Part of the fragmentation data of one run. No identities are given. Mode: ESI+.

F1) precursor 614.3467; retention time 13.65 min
357.1972 (38), 458.5197 (98), 474.4843 (106), 475.5495 (38), 483.5110 (30), 501.5209 (999), 502.5226 (407), 554.6065 (28), 555.5168 (22), 569.5898 (21), 595.6755 (189), 596.6906 (150), 597.6239 (55), 599.6823 (113), 604.9667 (26)

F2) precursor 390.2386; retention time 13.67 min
223.2431 (46), 306.2600 (999), 307.2234 (224), 362.3391 (51), 372.3246 (24)

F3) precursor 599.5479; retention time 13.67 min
348.4108 (52), 460.5589 (557), 487.5873 (999), 488.5901 (20)

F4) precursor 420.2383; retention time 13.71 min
308.3387 (20), 357.3156 (36), 360.3769 (22), 364.3332 (35), 403.3672 (999), 404.2247 (26)

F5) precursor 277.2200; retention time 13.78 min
135.1464 (46), 137.0398 (36), 155.1963 (24), 163.2040 (28), 165.1593 (48), 177.2068 (27), 191.2228 (53), 193.1721 (185), 203.2006 (53), 207.2601 (53), 221.2450 (134), 231.2132 (63), 241.2796 (32), 259.3166 (999)

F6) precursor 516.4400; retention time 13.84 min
140.1537 (176), 403.4919 (150), 404.4713 (999), 405.2580 (47), 453.4337 (78), 456.4259 (22), 498.4937 (96), 499.4709 (59), 507.9825 (48)

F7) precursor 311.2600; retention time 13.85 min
109.1422 (34), 123.1379 (96), 137.1776 (21), 155.1281 (27), 169.2014 (27), 179.1939 (21), 181.2185 (21), 189.2167 (23), 197.2308 (23), 223.2036 (30), 225.2612 (21), 237.2487 (68), 251.3146 (42), 255.3061 (27), 265.2284 (51), 266.3124 (144), 269.2807 (25), 275.2969 (185), 283.3349 (38), 293.3215 (999), 294.1755 (51)

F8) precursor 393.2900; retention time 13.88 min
170.2083 (23), 271.2746 (36), 281.3160 (23), 289.3211 (29), 290.2894 (68), 291.3117 (64), 306.2997 (21), 307.3426 (61), 308.3347 (239), 309.3100 (151), 333.3549 (35), 335.4025 (43), 337.3210 (37), 374.4222 (450), 375.4230 (999), 376.3925 (397), 377.2443 (24)

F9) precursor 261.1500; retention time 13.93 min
121.1022 (33), 123.1241 (37), 131.0064 (26), 133.0890 (25), 139.1682 (73), 149.1366 (137), 149.9617 (27), 151.1980 (38), 160.9746 (52), 163.1974 (82), 165.1687 (27), 171.1766 (21), 173.0638 (58), 177.1700 (222), 191.1914 (135), 203.1710 (129), 214.2321 (22), 215.2021 (60), 225.1846 (51), 233.2863 (100), 234.0503 (24), 243.2989 (999)

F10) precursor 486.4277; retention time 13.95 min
281.1839 (31), 315.3324 (22), 347.3868 (266), 348.3473 (23), 351.3241 (93), 354.4370 (77), 365.4090 (22), 369.3558 (22), 373.4320 (109), 374.4063 (999), 375.3526 (56), 383.4125 (27), 384.3500 (29), 395.4674 (29), 399.3225 (23), 402.3773 (22), 405.4927 (83), 412.2950 (30), 422.4259 (23), 423.4025 (252), 425.3972 (27), 426.4057 (38), 428.5056 (101), 430.3502 (76), 431.1131 (23), 441.4176 (223), 442.4651 (26), 449.8133 (22), 450.5273 (22), 451.4867 (77), 454.5280 (41), 467.4648 (40), 468.4738 (336), 469.3487 (779), 470.2391 (39), 477.3900 (33)

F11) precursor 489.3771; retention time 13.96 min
140.1068 (48), 140.1431 (15), 223.1298 (160), 305.2079 (25), 335.2552 (246), 377.2534 (553), 417.3330 (38), 474.3546 (37), 489.3778 (999)

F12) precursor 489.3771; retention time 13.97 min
335.4084 (182), 376.4659 (70), 377.3893 (999), 378.2112 (44), 417.4885 (51), 431.4333 (30), 433.3807 (63), 471.4093 (274), 472.3450 (22), 474.5249 (74)

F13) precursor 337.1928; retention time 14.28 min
139.1222 (39), 149.1662 (87), 175.2104 (85), 189.1751 (45), 191.2419 (124), 193.0958 (77), 197.2400 (81), 203.2144 (68), 215.2568 (105), 225.2302 (126), 235.1752 (73), 251.2285 (49), 265.3126 (44), 279.2975 (265), 281.3052 (999), 282.3253 (49), 309.3470 (537), 310.1656 (58)

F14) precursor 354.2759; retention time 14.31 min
103.1273 (630), 150.1318 (23), 170.1796 (28), 175.1696 (522), 240.2778 (24), 267.3218 (91), 284.3403 (25), 291.2915 (33), 293.2824 (21), 294.3524 (40), 295.3370 (86), 296.3423 (263), 297.3062 (34), 298.3165 (76), 310.2884 (23), 318.3141 (111), 319.3368 (77), 335.3692 (95), 336.3857 (999), 337.3544 (368)

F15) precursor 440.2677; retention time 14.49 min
199.1632 (23), 311.0814 (98), 377.4315 (92), 382.4435 (29), 394.4803 (23), 395.3951 (142), 422.6627 (338), 423.3754 (999)

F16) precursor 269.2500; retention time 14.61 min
101.0893 (42), 121.1459 (30), 135.0674 (38), 139.1736 (51), 151.1693 (196), 152.0203 (25), 178.0020 (20), 192.0134 (29), 207.9657 (22), 211.2641 (170), 213.2130 (999), 213.8623 (120), 227.2722 (31), 241.2742 (43), 252.0687 (139)

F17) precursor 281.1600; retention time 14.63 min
123.1521 (83), 149.1591 (71), 150.0928 (77), 151.1131 (124), 164.1580 (23), 167.1943 (24), 169.2120 (28), 179.1905 (26), 195.2074 (22), 206.2168 (477), 207.1766 (999), 207.9472 (48), 235.2810 (91), 245.3112 (200), 246.2233 (22), 264.2878 (117)

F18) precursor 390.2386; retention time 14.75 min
223.1729 (41), 306.3068 (999), 307.2541 (194), 362.3430 (53)

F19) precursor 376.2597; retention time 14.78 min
293.3182 (157), 302.3167 (80), 318.3218 (29), 331.3475 (29), 357.4371 (47), 358.4189 (999), 359.2422 (64)

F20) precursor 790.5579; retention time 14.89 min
227.2710 (254), 227.9017 (29), 359.3645 (50), 547.5098 (21), 605.7531 (718), 606.7041 (20), 677.7241 (57), 678.7134 (41), 772.1361 (23), 772.9663 (81), 773.7615 (999), 774.6482 (22)

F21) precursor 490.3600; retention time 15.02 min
104.1070 (662), 133.0858 (48), 146.9815 (46), 165.0904 (24), 166.0953 (21), 278.2166 (23), 279.2223 (22), 285.2458 (20), 335.2549 (26), 360.2097 (40), 361.2114 (70), 377.2543 (90), 378.2579 (70), 431.2163 (999), 473.3358 (30)

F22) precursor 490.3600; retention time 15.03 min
377.3871 (63), 378.3919 (27), 431.3849 (56), 472.5100 (357), 473.4651 (999), 474.5511 (22)

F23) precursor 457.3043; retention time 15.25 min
225.2285 (23), 251.2298 (53), 325.3957 (22), 331.2509 (26), 335.3525 (25), 359.4224 (28), 380.6886 (23), 381.6544 (21), 393.4400 (55), 395.4861 (22), 399.4460 (999), 400.3633 (89), 401.3763 (247), 410.7547 (25), 411.4858 (88), 412.4962 (92), 414.3322 (23), 415.4813 (29), 421.5030 (46), 425.2397 (65), 439.5203 (481), 440.4361 (53)

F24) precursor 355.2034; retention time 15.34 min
231.1485 (214), 287.1953 (999), 287.8359 (57), 299.1963 (370), 299.7966 (23), 337.3671 (136)

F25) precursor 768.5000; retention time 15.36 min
103.0389 (999), 104.0422 (164), 105.0433 (68), 121.0648 (88), 133.0860 (28), 147.0655 (34), 147.0801 (56), 149.0955 (29), 165.0907 (25), 233.1896 (111), 234.1931 (95), 235.1969 (34), 277.2156 (60), 278.2194 (62), 279.2214 (27)

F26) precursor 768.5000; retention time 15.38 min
175.2038 (38), 176.2092 (26), 191.1271 (79), 192.1305 (28), 233.2951 (96), 235.2447 (271), 236.2518 (150), 237.2224 (55), 255.2719 (41), 277.3447 (290), 279.2907 (179), 297.2685 (23), 300.2889 (34), 321.3160 (172), 322.3807 (180), 323.2940 (117), 324.3730 (62), 325.2971 (26), 368.3380 (52), 385.4104 (23), 386.4233 (32), 411.4268 (43), 412.3810 (52), 455.4553 (51), 456.4965 (27), 542.5486 (23), 543.5228 (28), 586.7043 (24), 637.5350 (54), 638.6461 (195), 639.6070 (122), 709.7574 (24), 710.6241 (25), 749.8981 (108), 750.7358 (999), 751.7365 (584)

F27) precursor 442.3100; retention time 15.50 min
292.8798 (24), 296.3496 (41), 316.7164 (32), 335.7984 (20), 338.3828 (23), 342.8451 (29), 344.3623 (26), 355.2899 (217), 357.3584 (26), 379.4627 (999), 382.4274 (38), 386.2742 (91), 391.4502 (20), 397.4120 (584), 423.8608 (93)

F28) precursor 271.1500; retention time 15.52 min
93.0699 (93), 119.0492 (22), 121.0648 (999), 133.0859 (122), 147.0804 (65), 165.0909 (279), 201.1273 (21), 209.1171 (24), 215.1427 (30)

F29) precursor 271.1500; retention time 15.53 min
89.0915 (200), 121.1219 (74), 133.1347 (250), 147.1446 (26), 165.1567 (999), 177.1859 (392), 183.1429 (176), 201.1308 (25), 209.1629 (450), 209.8463 (51), 215.1951 (40), 225.1686 (23), 227.2135 (96), 229.2136 (26), 235.2954 (22), 253.2895 (139)

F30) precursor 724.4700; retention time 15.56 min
103.0389 (999), 104.0422 (137), 105.0430 (24), 121.0647 (62), 122.0681 (22), 133.0859 (46), 147.0650 (89), 147.0803 (48), 165.0908 (67), 166.0941 (27), 209.1165 (20), 233.1894 (111), 234.1929 (90), 235.1172 (39), 277.2161 (156), 278.2191 (141), 279.2228 (26)

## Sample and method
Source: Homo sapiens
Acquired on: LTQ Orbitrap Velos
Run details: time: 12 h; material: primary human airway epithelial cells; treatment: mock infection; method: lipidomics LC-MS/MS positive mode, HSS T3 column, LTQ Orbitrap Velos
Data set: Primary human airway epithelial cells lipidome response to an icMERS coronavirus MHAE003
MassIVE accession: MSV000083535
